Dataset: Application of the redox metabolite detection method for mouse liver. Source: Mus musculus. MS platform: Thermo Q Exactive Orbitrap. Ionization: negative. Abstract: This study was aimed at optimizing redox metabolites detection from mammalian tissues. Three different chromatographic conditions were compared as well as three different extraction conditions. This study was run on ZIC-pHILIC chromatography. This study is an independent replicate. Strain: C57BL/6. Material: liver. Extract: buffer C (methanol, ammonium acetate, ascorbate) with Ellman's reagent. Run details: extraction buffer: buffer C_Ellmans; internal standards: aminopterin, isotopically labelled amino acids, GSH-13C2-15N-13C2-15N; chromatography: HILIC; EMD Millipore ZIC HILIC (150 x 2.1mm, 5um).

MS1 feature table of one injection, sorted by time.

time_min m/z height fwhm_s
5.45 181.992 5.2e4 33
5.45 232.006 4.5e4 29
5.45 102.056 4.4e4 27
5.45 154.947 4.1e4 11
5.45 149.995 4.1e4 27
5.45 123.056 3.6e4 17
5.45 117.056 3.6e4 38
5.45 835.907 3.4e4 20
5.45 238.128 2.5e4 3
5.48 89.022 9.1e4 6
5.48 522.911 5.9e4 39
5.48 122.033 3.9e4 20
5.48 131.035 3.6e4 38
5.48 283.256 3.1e4 14
5.50 188.939 4.7e4 41
5.50 204.913 3.0e4 24
5.53 169.123 3.4e4 6
5.53 206.950 3.1e4 6
5.53 96.009 2.9e4 18
5.53 298.914 2.5e4 12
5.53 140.035 2.4e4 9
5.55 127.040 3.0e4 35
5.55 253.093 2.7e4 15
5.55 96.970 2.4e4 6
5.57 422.996 3.5e4 8
5.58 193.072 1.4e5 18
5.58 109.041 4.1e4 62
5.58 297.244 4.0e4 4
5.58 303.233 3.9e4 6
5.58 299.259 3.7e4 3
5.58 100.040 2.7e4 15
5.60 394.987 1.9e5 10
5.60 661.122 1.5e5 5
5.60 693.129 3.6e4 5
5.60 224.083 4.9e4 15
5.60 818.560 4.4e4 6
5.60 228.932 3.7e4 18
5.60 722.163 3.1e4 12
5.60 121.041 3.1e4 12
5.60 292.011 2.5e4 26
